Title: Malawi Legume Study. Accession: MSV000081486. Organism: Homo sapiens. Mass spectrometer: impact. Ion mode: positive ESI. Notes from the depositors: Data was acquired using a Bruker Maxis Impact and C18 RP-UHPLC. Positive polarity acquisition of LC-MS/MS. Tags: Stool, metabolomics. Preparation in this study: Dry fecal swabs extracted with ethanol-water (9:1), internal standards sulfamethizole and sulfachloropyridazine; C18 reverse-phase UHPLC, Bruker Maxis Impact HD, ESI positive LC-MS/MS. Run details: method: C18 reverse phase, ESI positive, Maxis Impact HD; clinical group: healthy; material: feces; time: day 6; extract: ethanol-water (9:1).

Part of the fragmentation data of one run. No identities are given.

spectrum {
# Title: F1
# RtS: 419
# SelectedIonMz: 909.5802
       m/z    rel_int
---------------------
   145.094         46
   155.095         68
   164.933         61
   258.006         48
   283.021         61
   355.206         63
   357.008         61
   397.267         52
   418.234         70
   419.198         85
   443.922         48
   454.971         61
   489.086         46
   516.103         55
   537.325         57
   620.336         72
   629.350         61
   666.485         48
   675.207         50
   695.892         61
   835.807         68
   851.562         79
   863.539         63
   863.606        103
   865.600         46
   905.630        100
   906.617         92
   909.588       1000
}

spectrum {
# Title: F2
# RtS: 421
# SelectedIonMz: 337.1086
       m/z    rel_int
---------------------
    93.070         27
   125.929         23
   153.095         20
   157.897         35
   184.005         27
   193.136         17
   198.188         18
   205.202         21
   207.996         16
   215.097         17
   249.109         18
   269.279         19
   270.285         16
   273.260         20
   295.232         13
   303.307         15
   318.315         15
   320.336         23
   321.317         37
   322.326         45
   335.260         22
   337.108       1000
}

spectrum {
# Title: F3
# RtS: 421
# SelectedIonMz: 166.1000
       m/z    rel_int
---------------------
    78.928         53
    82.947         71
    84.960         68
   124.088       1000
   125.074        189
   148.089         53
   150.052         86
   166.098        719
}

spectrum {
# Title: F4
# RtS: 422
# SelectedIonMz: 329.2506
       m/z    rel_int
---------------------
    93.070         70
    95.016         54
    95.088        172
   105.072         68
   107.089        104
   109.105         75
   117.070        129
   118.074         75
   121.099         65
   123.116         59
   131.086        104
   133.106        142
   147.121         97
   149.057         63
   149.137         85
   159.120        142
   161.136         66
   163.149        200
   167.109         59
   193.126         57
   203.115         53
   215.183         95
   216.182        116
   228.193         56
   241.162         65
   293.245         62
   311.241         73
   329.254       1000
}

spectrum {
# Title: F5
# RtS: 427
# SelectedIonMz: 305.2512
       m/z    rel_int
---------------------
    93.069         99
    95.085         77
   108.092         55
   117.071        120
   119.091        110
   121.103        130
   123.121        140
   132.089         61
   137.107         67
   137.130         85
   149.141         85
   151.896         75
   161.100         67
   162.183         77
   163.153         63
   164.151         81
   167.122        150
   175.152         53
   177.157         69
   179.109         59
   183.133         49
   191.183         51
   215.180         59
   221.151         93
   246.231         57
   287.238        239
   300.917         59
   305.251       1000
}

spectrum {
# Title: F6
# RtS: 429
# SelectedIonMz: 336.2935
       m/z    rel_int
---------------------
   112.078        108
   118.065        115
   120.080        134
   122.060        427
   128.956        159
   134.992        127
   151.066        178
   198.131        210
   202.017        178
   225.075        172
   233.007        146
   247.251        153
   261.149        115
   290.279        242
   300.274        140
   308.309        159
   318.285        185
   331.906        102
   334.149        115
   336.289       1000
}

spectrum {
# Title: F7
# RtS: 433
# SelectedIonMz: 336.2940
       m/z    rel_int
---------------------
    95.065         81
   122.062        424
   123.058         55
   124.084         78
   133.087         52
   150.068         99
   151.023        110
   169.089         61
   173.098         70
   193.029         64
   197.027        116
   205.209         67
   206.094         93
   214.100         58
   225.982         58
   235.102         58
   249.115         61
   278.292        148
   279.285         64
   289.266         70
   290.294         64
   296.152        113
   300.247         96
   301.162         61
   317.278         81
   318.286        122
   320.084         58
   336.294       1000
}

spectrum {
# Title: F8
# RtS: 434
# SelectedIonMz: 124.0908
       m/z    rel_int
---------------------
    79.008         10
    83.053         17
   107.061          9
   116.979         13
   124.088       1000
}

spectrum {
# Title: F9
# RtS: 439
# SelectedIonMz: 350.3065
       m/z    rel_int
---------------------
   125.098         57
   148.092         45
   155.147         34
   158.021         26
   162.112         84
   217.073         34
   238.129         51
   270.160         59
   282.972         33
   289.146         47
   331.262         26
   334.308         39
   338.668         28
   347.187         28
   348.198         33
   348.255         33
   348.348         53
   350.310       1000
}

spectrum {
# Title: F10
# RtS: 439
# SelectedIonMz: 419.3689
       m/z    rel_int
---------------------
   120.965         71
   139.078         77
   148.968         50
   155.014         53
   158.965         47
   167.088         53
   226.960         74
   271.120         62
   294.143         59
   309.128         47
   313.138         53
   350.298         71
   351.313         56
   352.202        106
   363.187         56
   377.324         53
   386.265         62
   405.319         89
   417.164         65
   417.349         56
   419.367       1000
}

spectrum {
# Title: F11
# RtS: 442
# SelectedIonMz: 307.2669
       m/z    rel_int
---------------------
    81.070        142
    83.086        125
    95.084        199
   109.064         53
   109.103        282
   111.081         68
   123.076         59
   123.119        131
   135.119        159
   137.132        112
   147.070         55
   151.151         76
   162.050         91
   163.149         91
   165.165        186
   169.124         59
   173.137         57
   191.145        100
   207.185         95
   209.158        106
   219.173         57
   223.175        167
   223.206         74
   238.099         81
   264.178         76
   289.255        201
   305.143        131
   307.268       1000
}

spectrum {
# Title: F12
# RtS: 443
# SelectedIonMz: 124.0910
       m/z    rel_int
---------------------
    82.038         10
    83.061         40
    84.046         14
   124.088       1000
}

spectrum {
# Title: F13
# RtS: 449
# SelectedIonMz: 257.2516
       m/z    rel_int
---------------------
    81.068         35
    83.086         69
    85.067         22
    85.102        114
    86.108         24
    89.061        129
    90.066         30
    95.088         57
    97.065         32
    99.116         24
   101.055         36
   103.076         53
   109.088         24
   109.105         25
   111.081         36
   113.141         24
   117.090         80
   125.096         69
   136.091         28
   173.217         23
   181.167         41
   187.172         44
   191.166         28
   201.189         27
   205.181         46
   215.210         23
   219.201         28
   257.252       1000
}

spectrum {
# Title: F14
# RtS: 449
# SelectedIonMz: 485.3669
       m/z    rel_int
---------------------
    80.948         69
    87.976         67
   114.094         74
   118.091         69
   127.051         89
   136.049         67
   154.005         57
   168.042         74
   169.122         59
   206.114         69
   281.174         59
   295.878         59
   301.148         59
   313.274        222
   315.293         59
   341.192         81
   341.305        108
   357.154         57
   411.207         71
   475.203         64
   482.284         67
   482.411        123
   482.818         86
   483.261        113
   483.300        106
   483.362        103
   483.409        249
   485.372       1000
}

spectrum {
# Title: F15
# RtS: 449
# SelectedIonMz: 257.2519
       m/z    rel_int
---------------------
    81.072         63
    83.049         41
    83.087         40
    85.101        104
    89.060        101
    95.089         30
    97.066         33
    99.119         26
   101.060         28
   103.077         79
   109.103         25
   111.119         19
   117.093         54
   121.101         18
   125.098         45
   131.108         28
   135.117         27
   143.106         20
   145.123         23
   153.130         39
   159.141         29
   167.146         27
   173.161         30
   177.165         18
   187.172         23
   215.205         24
   239.249         34
   257.252       1000
}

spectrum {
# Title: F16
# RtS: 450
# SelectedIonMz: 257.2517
       m/z    rel_int
---------------------
    81.070         51
    83.084         28
    85.102         86
    89.061        297
    95.088         72
    97.066         98
    97.101         59
   103.077         62
   107.073         24
   107.087         32
   117.093         27
   121.093         29
   123.121         24
   135.112         34
   139.120         64
   149.139         32
   158.074         22
   159.141         51
   162.113         25
   171.122         28
   173.157         22
   177.161         27
   187.182         36
   201.184         36
   219.216         49
   221.225         23
   240.274         49
   257.252       1000
}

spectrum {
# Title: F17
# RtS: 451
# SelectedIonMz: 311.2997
       m/z    rel_int
---------------------
    81.044         83
    95.081         48
   121.092         50
   125.097         64
   135.118         80
   140.120         50
   149.139        149
   158.970         48
   164.155         48
   169.165         60
   181.088         80
   184.892         92
   212.210         55
   234.886         53
   237.087         48
   247.244        225
   248.246         99
   249.160         50
   255.237         83
   265.258        346
   266.257         53
   270.284       1000
   271.286        138
   275.284         55
   299.873         62
   309.323         64
   309.676         50
   311.296         55
}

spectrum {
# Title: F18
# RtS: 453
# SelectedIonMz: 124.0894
       m/z    rel_int
---------------------
   107.059          9
   115.962         10
   124.089       1000
}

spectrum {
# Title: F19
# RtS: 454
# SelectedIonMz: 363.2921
       m/z    rel_int
---------------------
    80.946         57
    86.103         57
   107.069         57
   130.051         70
   152.102         50
   158.944         44
   158.971        101
   226.942         68
   237.111         55
   283.120         55
   291.163         50
   321.152         35
   322.186         35
   341.218         35
   361.195         37
   363.294       1000
}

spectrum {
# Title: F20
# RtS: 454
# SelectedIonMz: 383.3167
       m/z    rel_int
---------------------
   118.089         59
   123.048         70
   133.103         73
   141.962         51
   143.009         62
   188.052         59
   215.138         62
   219.180         53
   225.062         65
   279.156         59
   321.136         51
   323.095         48
   323.193        112
   325.163         81
   327.316         53
   338.138         76
   338.327         70
   339.352         53
   368.405         51
   381.141         67
   381.250        135
   381.301         53
   383.318       1000
}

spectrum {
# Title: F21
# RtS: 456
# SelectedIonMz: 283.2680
       m/z    rel_int
---------------------
    83.087        368
    85.102        384
    93.070        267
    95.086        461
    97.064        229
    97.101        256
   109.103        298
   111.080        223
   111.117        145
   125.100        194
   135.118        353
   139.111        157
   143.112        157
   149.136        267
   153.130        397
   157.127        285
   163.154        165
   167.145        444
   177.168        324
   181.158        250
   195.175        203
   209.194        209
   213.193        176
   223.208        203
   247.247        711
   248.250        244
   265.258       1000
   266.256        182
}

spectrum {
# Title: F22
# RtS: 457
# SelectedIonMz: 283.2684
       m/z    rel_int
---------------------
    81.068        273
    83.086        382
    85.101        282
    93.071        197
    95.087        215
    97.068        160
    97.102        306
    99.119        141
   107.093        153
   111.118        211
   121.104        220
   123.118        218
   125.096        264
   125.135        155
   129.096        183
   135.117        394
   139.115        174
   149.133        236
   163.156        394
   167.148        245
   177.164        185
   195.179        229
   247.248       1000
   248.251        211
   249.255        146
   265.258        567
   266.260        148
   283.268        151
}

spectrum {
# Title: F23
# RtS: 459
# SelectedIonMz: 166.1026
       m/z    rel_int
---------------------
    81.043         63
   124.055         59
   124.091        871
   125.071        114
   148.090         87
   166.100       1000
}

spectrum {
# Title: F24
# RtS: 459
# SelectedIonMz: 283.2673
       m/z    rel_int
---------------------
    81.071        330
    83.086        206
    85.103        271
    95.088        195
    97.064        419
    97.101        543
    99.114        157
   109.105        251
   111.084        251
   115.080        150
   121.103        218
   123.117        221
   125.096        360
   135.121        180
   139.115        302
   153.129        292
   163.155        289
   167.140        170
   171.142        208
   177.169        310
   181.158        193
   195.179        221
   213.189        157
   247.246        680
   248.251        251
   265.257       1000
   266.260        464
   283.268        289
}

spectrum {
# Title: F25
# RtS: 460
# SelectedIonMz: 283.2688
       m/z    rel_int
---------------------
    81.070        348
    83.087        259
    85.101        304
    95.086        209
    97.066        268
    97.103        385
   107.088        194
   111.117        259
   121.104        222
   125.098        360
   135.120        316
   137.135        132
   139.114        272
   149.133        276
   153.133        252
   163.151        242
   167.144        197
   171.137        130
   177.166        309
   181.162        264
   191.184        329
   195.180        358
   199.172        156
   209.196        149
   247.246        744
   265.257       1000
   266.262        209
   283.269        289
}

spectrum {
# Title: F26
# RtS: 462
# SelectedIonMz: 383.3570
       m/z    rel_int
---------------------
    83.061         94
   109.057         41
   109.103       1000
   110.108        115
   111.116         64
   127.117         56
   142.082         64
   165.030         74
   200.154         71
   201.999         48
   203.133         64
   209.091         46
   210.134         61
   239.244         54
   253.211         59
   293.275         48
   303.301         74
   338.341        135
   339.350         48
   340.871         56
   341.206         69
   342.177         59
   365.343         54
   366.365         54
   368.401         48
   381.120         82
   381.189        227
   381.303        995
}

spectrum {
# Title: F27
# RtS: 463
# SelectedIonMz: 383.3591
       m/z    rel_int
---------------------
    80.947        111
    93.045        111
   103.030         56
   109.102       1000
   110.104        155
   127.114        140
   128.118        102
   139.076         61
   145.037         87
   146.128         68
   165.169         63
   170.155         73
   170.994         58
   189.062         61
   234.033         53
   253.229         61
   278.959         61
   285.211         70
   321.041         65
   322.295         51
   338.352         51
   358.206         97
   362.156         53
   366.354         61
   367.341         90
   381.133         58
   381.191         68
   381.314        203
}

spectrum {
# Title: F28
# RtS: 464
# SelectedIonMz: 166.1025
       m/z    rel_int
---------------------
    84.047         74
   107.064         40
   111.055         68
   124.060         59
   124.088        842
   125.055         37
   125.089         86
   139.066         41
   148.083         86
   149.070         56
   166.100       1000
}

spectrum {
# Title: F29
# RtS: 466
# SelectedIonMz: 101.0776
       m/z    rel_int
---------------------
    83.085       1000
    99.005        617
}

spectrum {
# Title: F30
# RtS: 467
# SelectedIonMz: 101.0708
       m/z    rel_int
---------------------
    83.089        176
   101.072       1000
}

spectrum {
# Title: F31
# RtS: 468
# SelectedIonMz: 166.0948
       m/z    rel_int
---------------------
   107.062         58
   124.088       1000
   125.090         58
   148.087        114
}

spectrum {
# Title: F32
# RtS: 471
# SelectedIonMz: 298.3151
       m/z    rel_int
---------------------
    81.071         77
    82.948         77
    87.048        133
    97.104        102
   106.050         68
   138.910         52
   163.158        127
   165.163         56
   173.131         71
   176.928         89
   181.046         74
   184.895         52
   196.066        102
   221.077         74
   238.022         52
   239.238        105
   260.946         52
   280.181        105
   298.315       1000
}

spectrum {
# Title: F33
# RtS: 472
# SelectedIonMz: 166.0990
       m/z    rel_int
---------------------
    81.043         29
    84.044         60
   102.957         30
   124.089        699
   125.072        143
   125.093         36
   142.978         40
   148.088         72
   166.100       1000
}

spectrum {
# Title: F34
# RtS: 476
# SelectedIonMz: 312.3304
       m/z    rel_int
---------------------
    80.949         35
    88.078         50
    98.058         33
   123.080         35
   123.119         48
   146.079         53
   149.061         27
   156.088         37
   164.160         63
   166.051         30
   166.948         35
   169.050         38
   189.116         37
   209.098         35
   213.128         45
   244.841         30
   252.898         52
   270.285        181
   272.140         38
   277.183         50
   293.110         35
   293.289         50
   299.268         37
   310.323        198
   312.334       1000
}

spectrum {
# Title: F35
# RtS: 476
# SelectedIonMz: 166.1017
       m/z    rel_int
---------------------
    84.047         48
   107.062         74
   107.088         42
   120.089         56
   124.089        998
   125.090         96
   148.089         52
   166.101       1000
}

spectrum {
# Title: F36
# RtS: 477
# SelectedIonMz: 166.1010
       m/z    rel_int
---------------------
    81.044         68
    83.062         39
    96.086         48
   107.064         58
   124.089        866
   125.077         42
   126.081         44
   166.099       1000
}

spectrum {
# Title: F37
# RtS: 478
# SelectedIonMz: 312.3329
       m/z    rel_int
---------------------
    86.105         31
    88.075        125
   141.163         44
   149.071         33
   168.041         38
   181.086         38
   184.896         40
   191.117         44
   197.087         33
   212.130         44
   243.968         29
   270.287        225
   271.290         49
   279.200         35
   308.903         51
   310.180         42
   310.305         68
   312.332       1000
}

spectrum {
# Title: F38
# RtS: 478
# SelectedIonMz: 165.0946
       m/z    rel_int
---------------------
    84.960         68
   107.061         80
   123.093         87
   124.041         61
   124.088       1000
   125.074        266
   148.094        129
}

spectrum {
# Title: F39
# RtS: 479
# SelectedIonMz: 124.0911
       m/z    rel_int
---------------------
    83.062         19
    94.060          5
   107.063         10
   116.972          6
   124.089       1000
}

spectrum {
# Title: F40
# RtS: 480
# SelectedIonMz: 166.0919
       m/z    rel_int
---------------------
    81.046         86
    84.046        150
   107.060         96
   124.089       1000
   125.087        154
   148.092         68
}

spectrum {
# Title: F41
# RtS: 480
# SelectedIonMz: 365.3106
       m/z    rel_int
---------------------
    87.043         39
    90.979         64
   158.966         43
   163.022         33
   164.932         25
   185.892         36
   189.071         33
   202.101         48
   225.077         48
   226.965         51
   252.883         24
   254.169         45
   265.152         33
   279.122         31
   296.868         37
   320.061         34
   320.855         31
   349.110         25
   363.208         25
   365.310       1000
}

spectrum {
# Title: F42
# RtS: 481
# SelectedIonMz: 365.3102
       m/z    rel_int
---------------------
    83.084         51
    90.977        140
    96.924         67
    97.066         49
   124.090         45
   135.007         79
   148.073         45
   155.164         43
   158.966         69
   159.970         79
   180.120         77
   223.092         47
   226.959        113
   241.943         81
   242.904         89
   244.125         38
   252.884         38
   253.935         43
   280.174         43
   285.268         34
   305.115         43
   317.175         57
   321.127         38
   347.126         57
   361.814         34
   363.095         36
   363.180         53
   365.309       1000
}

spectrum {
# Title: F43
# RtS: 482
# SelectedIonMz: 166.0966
       m/z    rel_int
---------------------
    84.045         40
    85.043         48
   124.089        946
   125.083         52
   148.092         81
   150.067         38
   166.100       1000
}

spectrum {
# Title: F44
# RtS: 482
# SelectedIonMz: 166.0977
       m/z    rel_int
---------------------
    84.046         50
   124.088        913
   125.075        138
   150.075         37
   166.100       1000
}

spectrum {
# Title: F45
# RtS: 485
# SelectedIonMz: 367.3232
       m/z    rel_int
---------------------
    95.011         87
    97.105         97
   101.061        130
   127.106        121
   135.122        101
   144.061        130
   148.052         82
   162.984         82
   179.071         87
   181.079        130
   183.101        145
   184.892        237
   195.105         87
   209.037         87
   222.911        111
   237.117        212
   243.094         87
   252.881         92
   253.899        135
   255.932         92
   270.895        155
   279.988        101
   307.120         87
   307.195        126
   320.836         92
   321.180        121
   329.120         97
   365.141       1000
}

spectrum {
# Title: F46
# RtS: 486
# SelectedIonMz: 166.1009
       m/z    rel_int
---------------------
    81.041         36
    82.029         37
    83.064         40
    84.047         53
   112.127         51
   124.089        886
   125.085         62
   125.107         47
   166.099       1000
}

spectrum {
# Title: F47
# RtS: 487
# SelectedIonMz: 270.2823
       m/z    rel_int
---------------------
    84.090         35
    85.102         65
    88.076         67
   161.111        115
   212.120         41
   214.102         56
   227.250         50
   230.145        182
   231.122         63
   231.151         87
   254.240         50
   257.138         58
   270.285       1000
}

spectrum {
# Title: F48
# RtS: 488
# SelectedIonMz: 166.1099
       m/z    rel_int
---------------------
   124.090       1000
   125.091        109
   148.088        151
}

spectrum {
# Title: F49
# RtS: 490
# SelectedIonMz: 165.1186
       m/z    rel_int
---------------------
    89.866         67
   107.052         60
   109.104         47
   123.097         52
   124.090       1000
   125.068         56
   125.087        149
   147.091         50
   148.092         60
   165.117        313
}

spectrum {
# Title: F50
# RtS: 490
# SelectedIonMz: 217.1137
       m/z    rel_int
---------------------
    82.947         79
    84.874         53
    90.978        159
   174.061        119
   207.071         63
   217.111       1000
}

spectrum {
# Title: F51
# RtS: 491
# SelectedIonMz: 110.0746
       m/z    rel_int
---------------------
    97.010        264
   106.017        488
   110.072       1000
}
